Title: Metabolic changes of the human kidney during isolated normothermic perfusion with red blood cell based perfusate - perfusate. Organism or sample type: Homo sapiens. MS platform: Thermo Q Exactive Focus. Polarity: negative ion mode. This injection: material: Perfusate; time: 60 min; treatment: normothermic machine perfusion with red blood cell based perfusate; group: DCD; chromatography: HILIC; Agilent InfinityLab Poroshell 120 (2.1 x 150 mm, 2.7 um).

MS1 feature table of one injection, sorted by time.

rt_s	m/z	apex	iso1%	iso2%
19	381.113	2.3e5	24	-
19	118.927	2.1e5	-	-
19	397.108	2.1e5	29	-
19	243.066	2.1e5	-	-
19	227.071	1.9e5	-	-
19	118.030	1.8e5	-	-
19	316.779	1.4e5	-	-
19	149.061	1.3e5	-	-
19	122.033	1.2e5	-	-
19	165.055	1.1e5	-	-
19	163.040	8.3e4	-	-
19	199.076	7.5e4	-	-
19	228.066	7.2e4	-	-
19	179.035	7.2e4	-	-
19	181.014	7.1e4	-	-
19	299.776	6.9e4	-	-
19	177.056	6.8e4	-	-
19	163.076	6.8e4	-	-
19	201.056	6.8e4	-	-
19	250.064	6.5e4	-	-
19	164.072	6.0e4	-	-
19	248.080	5.8e4	-	-
19	150.056	5.7e4	-	-
19	199.851	5.4e4	-	-
19	179.071	5.3e4	-	-
19	191.071	5.2e4	-	-
19	241.050	4.9e4	-	-
19	211.077	4.9e4	-	-
19	255.066	4.7e4	-	-
19	126.056	4.6e4	-	-
19	193.050	4.5e4	-	-
19	205.087	4.2e4	-	-
19	209.933	4.2e4	-	-
19	239.060	4.2e4	-	-
19	116.035	4.1e4	-	-
19	314.025	4.1e4	-	-
19	165.041	3.9e4	-	-
19	177.092	3.7e4	-	-
19	109.029	3.7e4	-	-
19	152.072	3.6e4	-	-
19	193.087	3.5e4	-	-
19	98.025	3.5e4	-	-
19	168.066	3.4e4	-	-
19	175.076	3.4e4	-	-
19	164.035	3.4e4	-	-
19	141.056	3.4e4	-	-
19	127.076	3.3e4	-	-
19	183.102	3.2e4	-	-
19	153.067	3.2e4	-	-
19	108.045	3.1e4	-	-
19	154.051	3.0e4	-	-
19	160.040	3.0e4	-	-
19	114.056	2.9e4	-	-
19	214.071	2.5e5	-	-
19	221.104	2.2e5	-	-
19	219.175	1.8e5	16	-
19	141.924	1.6e5	-	-
19	218.852	1.6e5	-	-
19	81.046	1.6e5	-	-
19	137.892	1.6e5	-	-
19	316.890	1.5e5	-	-
19	159.939	1.5e5	-	-
19	234.820	1.4e5	-	-
19	434.052	1.2e5	-	-
19	183.934	1.2e5	-	-
19	394.868	9.6e4	-	-
19	95.980	9.3e4	-	-
19	125.900	9.0e4	-	-
19	86.025	8.9e4	-	-
19	96.986	8.6e4	-	-
19	162.940	8.5e4	-	-
19	147.946	8.0e4	-	-
19	187.051	6.3e4	-	-
19	96.977	6.0e4	-	-
19	209.130	6.0e4	-	-
19	247.990	5.7e4	-	-
19	448.999	5.7e4	-	-
19	256.846	5.7e4	-	-
19	317.779	5.1e4	-	-
19	236.817	4.9e4	-	-
19	202.906	4.8e4	-	-
19	292.837	4.8e4	-	-
19	112.040	4.7e4	-	-
19	264.945	4.4e4	-	-
19	281.983	4.4e4	-	-
19	138.890	4.2e4	-	-
19	83.025	4.1e4	-	-
19	238.913	4.0e4	-	-
19	103.004	3.9e4	-	-
19	149.945	3.8e4	-	-
19	235.820	3.7e4	-	-
19	127.897	3.6e4	-	-
19	215.859	3.6e4	-	-
19	155.046	3.6e4	-	-
19	183.898	3.6e4	-	-
19	221.082	3.5e4	-	-
19	127.040	3.2e4	-	-
19	155.071	3.2e4	-	-
19	401.868	3.1e4	-	-
19	153.019	3.1e4	-	-
19	131.035	3.1e4	-	-
19	503.939	3.1e4	-	-
19	315.893	3.0e4	-	-
19	185.896	2.9e4	-	-
20	257.939	1.7e5	-	-
20	231.943	1.2e5	-	-
20	221.875	9.6e4	-	-
20	223.872	7.1e4	-	-
20	247.892	6.3e4	-	-
20	284.958	5.5e4	-	-
20	259.936	5.4e4	-	-
20	145.051	5.0e4	-	-
20	210.125	3.3e4	-	-
20	316.921	3.2e4	-	-
20	118.918	3.2e4	-	-
20	279.961	3.1e4	-	-
20	163.008	3.1e4	-	-
20	279.883	3.1e4	-	-
20	250.892	2.9e4	-	-
20	123.989	5.4e4	-	-
20	339.927	5.3e4	-	-
20	139.051	3.6e4	-	-
20	157.006	5.0e4	-	-
20	173.957	3.4e4	-	-
20	122.024	2.9e4	-	-
21	175.124	8.4e4	-	-
21	196.853	4.7e4	-	-
22	210.088	1.5e5	-	-
22	192.078	4.3e4	-	-
22	371.055	5.7e4	-	-
22	194.856	5.7e4	-	-
22	154.947	4.1e4	-	-
23	156.921	3.5e4	-	-
23	101.981	7.3e4	-	-
23	235.953	5.8e4	-	-
23	272.883	5.4e4	-	-
24	112.001	3.3e4	-	-
25	152.035	1.5e5	-	-
26	85.029	4.3e4	-	-
26	304.078	3.4e4	-	-
27	151.043	4.0e4	-	-
27	364.056	3.1e4	-	-
28	192.911	1.1e5	-	-
28	196.903	9.1e4	-	-
29	125.900	3.1e4	-	-
29	87.045	2.0e5	-	-
31	83.033	9.5e4	-	-
33	125.900	3.5e4	-	-
36	143.916	3.9e4	-	-
37	100.986	6.2e4	-	-
41	276.931	5.9e4	-	-
44	134.080	3.4e4	-	-
46	162.982	5.2e4	-	-
46	190.859	2.9e4	-	-
52	158.956	8.6e4	-	-
53	214.047	5.3e4	-	-
53	213.964	3.3e4	-	-
55	125.900	2.9e4	-	-
57	344.037	4.1e4	-	-
58	134.973	1.0e5	-	-
58	157.976	4.3e4	-	-
59	156.912	3.3e4	-	-
59	666.058	3.4e4	55	-
62	194.940	3.1e4	-	-
62	433.141	4.5e4	21	-
62	489.278	3.3e4	36	-
63	200.020	5.5e4	-	-
64	217.976	3.8e4	-	-
65	259.028	5.8e4	-	-
66	134.865	2.5e5	-	-
66	204.981	7.5e4	-	-
66	321.210	5.6e4	-	-
66	230.997	2.5e5	8	-
66	222.077	4.3e4	-	-
66	337.205	4.1e4	-	-
66	279.164	3.4e4	-	-
66	197.020	3.1e4	-	-
67	309.174	1.9e5	16	-
67	273.080	1.2e5	12	-
67	203.002	8.8e4	-	-
67	350.125	3.1e4	-	-
68	176.984	1.3e5	-	-
68	208.926	6.8e4	-	-
68	178.963	3.2e4	-	-
68	188.986	2.7e5	7	-
68	206.929	1.1e5	-	-
68	353.200	8.8e4	21	-
68	160.954	8.7e4	-	-
68	136.863	8.0e4	-	-
68	159.075	6.7e4	-	-
68	183.005	5.2e4	-	-
69	397.226	3.7e4	-	-
69	120.035	6.8e4	-	-
70	271.985	2.9e4	-	-
70	250.145	8.4e4	16	-
71	367.158	2.1e5	23	-
71	182.009	9.3e4	-	-
72	369.174	1.6e5	21	-
72	397.205	5.8e4	25	-
73	179.918	8.4e4	-	-
